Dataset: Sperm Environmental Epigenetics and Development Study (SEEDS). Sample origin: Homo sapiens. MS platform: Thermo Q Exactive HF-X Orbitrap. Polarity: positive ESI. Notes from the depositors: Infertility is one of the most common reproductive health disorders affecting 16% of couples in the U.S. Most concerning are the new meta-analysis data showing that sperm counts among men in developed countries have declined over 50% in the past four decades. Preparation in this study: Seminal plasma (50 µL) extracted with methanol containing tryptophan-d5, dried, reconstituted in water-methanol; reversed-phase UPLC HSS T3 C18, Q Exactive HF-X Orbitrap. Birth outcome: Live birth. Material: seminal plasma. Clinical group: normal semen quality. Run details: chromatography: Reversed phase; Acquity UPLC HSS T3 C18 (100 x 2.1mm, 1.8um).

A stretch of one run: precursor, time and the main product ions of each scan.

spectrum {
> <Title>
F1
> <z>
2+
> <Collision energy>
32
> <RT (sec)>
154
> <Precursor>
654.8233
m/z       abundance
-------------------
101.071   6
110.071   6
129.102   42
216.098   8
558.790   6
602.306   7
611.244   7
645.814   4
646.320   7
654.824   100
}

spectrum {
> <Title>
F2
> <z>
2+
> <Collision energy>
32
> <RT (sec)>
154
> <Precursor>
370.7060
m/z       abundance
-------------------
84.081    15
86.096    37
87.055    14
110.071   100
129.102   26
155.093   19
249.097   14
266.125   22
314.165   19
370.706   79
}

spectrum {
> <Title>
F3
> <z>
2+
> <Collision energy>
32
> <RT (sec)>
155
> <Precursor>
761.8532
m/z       abundance
-------------------
110.071   32
164.118   10
209.140   18
237.134   10
517.250   4
619.346   4
649.302   11
761.860   100
871.436   5
1286.564  6
}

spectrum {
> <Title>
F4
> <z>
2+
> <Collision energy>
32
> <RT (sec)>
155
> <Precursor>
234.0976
m/z       abundance
-------------------
84.045    100
108.044   32
116.070   19
152.107   22
170.117   35
175.121   18
188.128   53
198.113   65
199.096   20
286.151   76
}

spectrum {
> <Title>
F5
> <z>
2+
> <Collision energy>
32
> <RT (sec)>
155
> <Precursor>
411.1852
m/z       abundance
-------------------
84.044    29
110.071   76
173.093   100
175.120   47
183.077   20
201.087   50
304.161   27
411.182   40
534.247   27
621.288   52
}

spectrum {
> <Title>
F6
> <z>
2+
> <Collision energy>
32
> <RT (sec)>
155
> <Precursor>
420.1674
m/z       abundance
-------------------
84.044    19
110.071   54
156.077   9
292.165   12
330.647   12
339.651   37
340.154   12
353.647   9
362.654   13
420.166   100
}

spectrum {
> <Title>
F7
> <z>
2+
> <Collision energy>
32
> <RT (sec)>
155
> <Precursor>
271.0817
m/z       abundance
-------------------
122.023   6
133.050   4
139.050   100
140.034   7
175.119   8
218.561   3
219.068   3
227.567   4
240.082   9
249.087   7
}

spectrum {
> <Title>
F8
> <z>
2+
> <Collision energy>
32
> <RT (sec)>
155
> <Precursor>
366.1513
m/z       abundance
-------------------
70.065    100
84.044    62
87.055    35
88.039    52
110.071   48
116.071   62
138.054   71
141.066   37
159.076   52
220.062   60
}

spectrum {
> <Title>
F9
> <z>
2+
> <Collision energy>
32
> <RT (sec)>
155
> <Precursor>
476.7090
m/z       abundance
-------------------
72.081    100
84.044    67
84.081    34
129.102   66
210.116   40
326.121   42
337.151   45
355.160   92
406.179   33
534.240   36
}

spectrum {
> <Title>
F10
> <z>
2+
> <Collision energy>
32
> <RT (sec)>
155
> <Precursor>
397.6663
m/z       abundance
-------------------
84.044    33
84.081    39
86.096    50
110.071   100
129.103   24
138.066   26
253.086   24
261.599   28
375.653   47
397.664   57
}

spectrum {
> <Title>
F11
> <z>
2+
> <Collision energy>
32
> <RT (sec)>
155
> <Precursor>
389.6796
m/z       abundance
-------------------
86.097    23
110.072   20
244.606   15
245.099   16
302.611   18
311.124   43
333.137   47
367.666   47
368.169   15
389.680   100
}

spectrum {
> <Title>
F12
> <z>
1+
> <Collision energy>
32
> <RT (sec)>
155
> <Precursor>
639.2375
m/z       abundance
-------------------
84.045    36
110.071   94
156.077   100
217.262   31
616.793   40
639.233   74
}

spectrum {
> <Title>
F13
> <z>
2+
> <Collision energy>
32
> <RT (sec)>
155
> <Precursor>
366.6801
m/z       abundance
-------------------
84.044    57
110.071   100
138.056   49
141.067   48
159.076   59
187.073   33
220.066   42
249.100   41
266.124   43
305.138   46
}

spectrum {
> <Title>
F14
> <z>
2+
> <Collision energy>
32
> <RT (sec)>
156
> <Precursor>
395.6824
m/z       abundance
-------------------
72.081    60
84.044    58
84.081    32
129.102   100
240.134   35
262.139   41
337.153   27
355.161   58
373.173   46
390.197   22
}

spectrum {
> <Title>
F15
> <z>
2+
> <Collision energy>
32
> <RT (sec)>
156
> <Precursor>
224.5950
m/z       abundance
-------------------
156.075   2
207.033   14
208.033   21
209.026   10
210.012   8
211.004   3
226.123   3
227.041   100
228.022   18
229.003   14
}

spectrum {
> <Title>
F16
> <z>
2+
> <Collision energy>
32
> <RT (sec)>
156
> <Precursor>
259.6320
m/z       abundance
-------------------
70.065    19
72.081    33
88.039    32
127.087   29
152.071   21
187.108   85
286.150   24
287.134   16
304.162   100
403.226   17
}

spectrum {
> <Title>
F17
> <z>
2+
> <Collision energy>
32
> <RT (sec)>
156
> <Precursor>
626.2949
m/z       abundance
-------------------
101.071   4
110.072   12
158.092   7
431.270   7
568.331   6
582.778   5
595.788   8
604.301   100
604.798   51
626.293   6
}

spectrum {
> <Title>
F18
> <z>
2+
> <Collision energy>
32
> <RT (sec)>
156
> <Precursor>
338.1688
m/z       abundance
-------------------
72.081    74
84.045    64
84.081    38
129.103   100
130.087   39
147.113   54
181.061   43
258.146   97
275.172   33
355.161   38
}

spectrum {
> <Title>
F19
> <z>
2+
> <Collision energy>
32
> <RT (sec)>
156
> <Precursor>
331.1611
m/z       abundance
-------------------
70.065    22
72.081    33
84.044    72
102.055   64
130.050   27
148.060   20
183.113   100
367.209   33
397.182   27
496.252   30
}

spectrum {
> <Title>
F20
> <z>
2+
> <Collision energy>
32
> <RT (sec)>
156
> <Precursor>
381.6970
m/z       abundance
-------------------
60.045    8
70.066    7
72.081    10
88.039    8
110.072   100
129.102   10
209.141   8
266.122   8
325.158   16
381.694   90
}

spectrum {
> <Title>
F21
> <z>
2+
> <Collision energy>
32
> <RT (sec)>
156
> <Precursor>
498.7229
m/z       abundance
-------------------
84.045    24
84.080    21
101.071   10
110.071   44
112.087   8
129.103   19
241.081   9
369.224   9
470.265   29
498.722   100
}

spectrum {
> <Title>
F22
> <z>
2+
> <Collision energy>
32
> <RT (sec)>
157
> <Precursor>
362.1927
m/z       abundance
-------------------
84.081    19
86.096    43
110.071   100
129.102   16
155.092   14
249.099   12
266.125   21
296.645   34
297.148   10
353.185   15
}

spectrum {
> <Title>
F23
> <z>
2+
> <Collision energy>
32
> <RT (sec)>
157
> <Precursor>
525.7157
m/z       abundance
-------------------
110.071   100
138.066   5
164.118   13
209.140   31
237.134   17
253.093   7
452.681   9
525.716   42
652.268   4
814.299   6
}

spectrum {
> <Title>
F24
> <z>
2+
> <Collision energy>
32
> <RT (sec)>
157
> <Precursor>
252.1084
m/z       abundance
-------------------
84.044    100
108.045   34
154.049   31
175.119   53
197.098   22
199.095   72
207.113   20
211.095   43
225.092   36
286.151   95
}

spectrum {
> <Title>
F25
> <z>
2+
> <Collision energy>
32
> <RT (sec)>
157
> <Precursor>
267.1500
m/z       abundance
-------------------
70.066    37
72.081    86
84.044    100
110.071   46
129.102   79
136.062   83
183.113   63
226.120   39
244.130   42
367.208   34
}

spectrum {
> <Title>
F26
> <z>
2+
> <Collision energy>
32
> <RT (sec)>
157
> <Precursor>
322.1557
m/z       abundance
-------------------
70.065    23
72.081    32
84.044    73
102.055   57
130.050   28
148.060   21
183.113   100
367.208   33
397.182   30
496.251   29
}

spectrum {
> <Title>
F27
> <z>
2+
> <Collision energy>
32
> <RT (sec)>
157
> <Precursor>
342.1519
m/z       abundance
-------------------
70.065    11
72.081    10
112.087   11
115.087   12
183.113   24
201.123   22
342.152   60
532.272   22
661.316   100
662.318   26
}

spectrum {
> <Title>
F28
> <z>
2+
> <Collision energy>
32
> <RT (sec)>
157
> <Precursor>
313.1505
m/z       abundance
-------------------
70.065    24
72.081    40
84.044    50
112.087   14
130.050   14
157.108   24
183.113   100
367.209   15
397.183   34
415.193   14
}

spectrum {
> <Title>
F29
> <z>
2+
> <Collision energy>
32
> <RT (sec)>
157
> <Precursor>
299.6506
m/z       abundance
-------------------
84.044    100
102.055   76
110.071   55
130.050   63
223.156   29
251.150   29
281.051   69
282.052   23
283.037   27
367.209   26
}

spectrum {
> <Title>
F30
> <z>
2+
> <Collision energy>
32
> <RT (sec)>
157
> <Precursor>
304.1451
m/z       abundance
-------------------
60.056    10
70.065    48
72.081    38
84.044    40
112.087   18
157.108   30
175.119   22
183.113   100
287.134   20
397.183   49
}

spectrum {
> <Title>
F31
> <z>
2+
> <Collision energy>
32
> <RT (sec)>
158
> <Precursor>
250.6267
m/z       abundance
-------------------
70.065    55
72.080    44
84.044    38
102.055   38
127.087   38
141.102   44
152.070   49
187.108   45
286.151   100
304.161   45
}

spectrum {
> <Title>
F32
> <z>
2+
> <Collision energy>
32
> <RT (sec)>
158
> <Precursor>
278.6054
m/z       abundance
-------------------
84.045    22
149.023   35
156.572   15
165.576   21
205.080   40
214.085   100
214.585   16
223.090   38
260.149   14
278.605   33
}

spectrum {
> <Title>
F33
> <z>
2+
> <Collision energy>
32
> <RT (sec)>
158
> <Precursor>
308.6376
m/z       abundance
-------------------
70.029    31
70.065    100
84.044    12
116.071   62
130.086   12
251.599   23
291.158   19
387.161   23
501.214   25
502.193   23
}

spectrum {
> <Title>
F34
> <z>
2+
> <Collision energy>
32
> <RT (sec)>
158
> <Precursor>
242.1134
m/z       abundance
-------------------
70.065    15
84.045    32
130.050   21
152.070   28
183.912   100
196.060   28
196.919   14
201.922   30
227.938   33
304.161   14
}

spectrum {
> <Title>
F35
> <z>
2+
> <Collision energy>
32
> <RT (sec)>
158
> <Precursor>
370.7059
m/z       abundance
-------------------
84.081    14
86.096    40
87.055    11
110.071   100
129.102   25
155.093   17
249.100   14
266.124   21
314.163   16
370.706   92
}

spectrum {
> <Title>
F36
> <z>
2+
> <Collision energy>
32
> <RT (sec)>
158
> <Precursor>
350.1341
m/z       abundance
-------------------
84.044    37
110.072   54
203.574   40
212.087   62
212.580   29
221.093   100
276.609   48
285.614   27
341.129   38
350.134   89
}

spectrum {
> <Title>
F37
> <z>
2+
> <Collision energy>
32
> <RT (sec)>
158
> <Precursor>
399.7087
m/z       abundance
-------------------
84.045    16
84.081    15
110.071   100
129.102   29
130.050   23
147.076   23
195.086   27
216.134   12
290.160   10
399.708   93
}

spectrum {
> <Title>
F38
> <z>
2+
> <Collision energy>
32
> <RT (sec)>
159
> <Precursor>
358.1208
m/z       abundance
-------------------
84.044    79
102.055   64
185.104   33
261.590   34
275.589   36
284.594   44
297.110   100
297.612   31
306.115   42
336.676   34
}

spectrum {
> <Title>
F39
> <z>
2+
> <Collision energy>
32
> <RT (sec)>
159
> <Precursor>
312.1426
m/z       abundance
-------------------
70.065    36
84.081    62
110.072   40
129.102   94
134.044   44
136.087   57
183.114   58
221.104   68
284.033   96
290.148   100
}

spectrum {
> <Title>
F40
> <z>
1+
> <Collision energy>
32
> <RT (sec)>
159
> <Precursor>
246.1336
m/z       abundance
-------------------
86.096    52
131.058   10
140.107   24
182.118   53
183.913   17
186.113   29
200.128   100
218.139   10
227.937   10
228.123   34
}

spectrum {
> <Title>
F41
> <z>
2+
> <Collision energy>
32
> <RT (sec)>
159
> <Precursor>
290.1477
m/z       abundance
-------------------
70.065    22
72.081    38
84.044    75
85.028    16
157.109   22
183.113   100
267.145   29
351.178   22
367.210   21
369.188   52
}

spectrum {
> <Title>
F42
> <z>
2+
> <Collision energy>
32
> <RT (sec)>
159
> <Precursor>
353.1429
m/z       abundance
-------------------
84.044    100
84.081    30
110.072   83
129.102   27
335.109   42
346.831   32
353.142   83
365.181   24
407.198   29
683.285   33
}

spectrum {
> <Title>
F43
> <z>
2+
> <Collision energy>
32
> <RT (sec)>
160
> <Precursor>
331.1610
m/z       abundance
-------------------
72.081    37
84.045    86
102.055   66
130.050   30
148.061   22
183.113   100
367.207   39
397.183   32
433.206   21
496.250   33
}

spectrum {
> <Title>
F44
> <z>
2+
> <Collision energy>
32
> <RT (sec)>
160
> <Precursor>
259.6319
m/z       abundance
-------------------
70.065    17
72.081    25
84.045    25
85.028    100
88.039    27
99.044    20
127.086   23
187.108   58
201.075   21
304.163   68
}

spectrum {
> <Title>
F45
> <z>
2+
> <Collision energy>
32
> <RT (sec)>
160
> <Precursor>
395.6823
m/z       abundance
-------------------
72.081    41
84.045    48
84.081    43
110.071   37
129.102   100
262.139   25
337.151   19
355.163   41
373.171   31
381.193   38
}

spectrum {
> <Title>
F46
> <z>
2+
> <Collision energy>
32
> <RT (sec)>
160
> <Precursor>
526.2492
m/z       abundance
-------------------
84.044    11
101.071   9
110.071   28
129.102   8
227.066   7
284.669   7
431.272   12
481.726   7
526.250   100
568.335   8
}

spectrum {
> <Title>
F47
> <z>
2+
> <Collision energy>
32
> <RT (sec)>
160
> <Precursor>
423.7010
m/z       abundance
-------------------
84.044    47
84.081    33
102.055   47
110.071   67
129.102   81
141.066   77
159.077   100
187.072   68
262.140   37
423.695   33
}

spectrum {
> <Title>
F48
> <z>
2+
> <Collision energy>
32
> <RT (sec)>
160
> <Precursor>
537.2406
m/z       abundance
-------------------
84.081    3
110.071   12
129.102   3
424.211   7
492.715   7
493.215   4
501.724   5
514.716   7
528.729   4
537.240   100
}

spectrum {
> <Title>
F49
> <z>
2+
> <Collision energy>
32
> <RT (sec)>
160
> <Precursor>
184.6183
m/z       abundance
-------------------
55.055    12
72.081    81
73.084    3
86.096    6
110.071   25
156.077   100
157.080   6
166.061   5
251.150   9
269.161   13
}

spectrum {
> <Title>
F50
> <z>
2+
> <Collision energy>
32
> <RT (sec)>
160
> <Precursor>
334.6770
m/z       abundance
-------------------
84.044    15
110.071   100
156.077   59
255.108   22
272.135   14
277.164   9
326.163   9
334.677   72
513.281   18
514.269   9
}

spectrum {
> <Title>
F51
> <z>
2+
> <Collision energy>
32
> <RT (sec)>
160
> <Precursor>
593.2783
m/z       abundance
-------------------
84.081    15
101.071   7
110.072   72
129.103   31
159.076   15
216.135   7
221.103   10
270.109   9
571.284   100
571.782   52
}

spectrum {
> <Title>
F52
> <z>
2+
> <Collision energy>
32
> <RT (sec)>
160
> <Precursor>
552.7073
m/z       abundance
-------------------
84.081    53
110.071   43
129.102   51
358.631   32
431.273   100
508.684   37
530.690   64
544.203   75
544.703   34
552.713   56
}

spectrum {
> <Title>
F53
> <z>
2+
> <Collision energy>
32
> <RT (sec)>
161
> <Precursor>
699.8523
m/z       abundance
-------------------
110.071   9
129.103   15
195.087   4
203.104   9
231.098   6
240.134   7
601.316   5
691.335   5
699.854   100
798.385   5
}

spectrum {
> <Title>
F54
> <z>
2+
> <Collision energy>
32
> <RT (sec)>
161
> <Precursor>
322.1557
m/z       abundance
-------------------
70.065    21
72.081    36
84.044    66
102.055   58
130.050   28
183.113   100
367.210   32
397.184   28
468.260   21
496.250   33
}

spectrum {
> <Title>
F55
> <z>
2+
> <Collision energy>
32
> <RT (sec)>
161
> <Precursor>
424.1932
m/z       abundance
-------------------
72.081    33
84.044    26
102.055   36
129.102   55
141.066   75
159.077   100
187.072   64
240.134   23
262.140   30
661.316   35
}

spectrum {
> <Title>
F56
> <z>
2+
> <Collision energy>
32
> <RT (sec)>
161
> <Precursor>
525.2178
m/z       abundance
-------------------
84.081    17
110.072   37
129.102   19
159.076   20
195.087   12
429.695   11
494.218   11
503.223   100
503.724   47
525.218   11
}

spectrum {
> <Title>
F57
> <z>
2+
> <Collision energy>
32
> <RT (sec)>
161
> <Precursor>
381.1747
m/z       abundance
-------------------
60.044    31
84.045    30
110.071   100
175.119   34
200.104   32
228.099   38
304.163   41
372.661   49
381.174   42
534.261   47
}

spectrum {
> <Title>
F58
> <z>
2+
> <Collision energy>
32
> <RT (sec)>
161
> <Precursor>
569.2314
m/z       abundance
-------------------
110.071   100
164.118   15
209.140   36
237.134   22
253.092   8
452.679   10
516.709   12
560.724   7
569.231   71
901.328   9
}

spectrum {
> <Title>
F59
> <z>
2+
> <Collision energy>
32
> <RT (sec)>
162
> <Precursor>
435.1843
m/z       abundance
-------------------
84.044    12
102.055   17
124.039   10
129.102   18
141.066   33
159.077   39
187.071   19
324.078   15
435.183   100
683.297   17
}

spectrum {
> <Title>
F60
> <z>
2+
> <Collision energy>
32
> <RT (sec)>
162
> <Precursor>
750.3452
m/z       abundance
-------------------
110.071   9
129.103   4
215.103   4
493.246   5
643.294   8
733.393   3
741.344   4
741.839   5
750.348   100
848.432   3
}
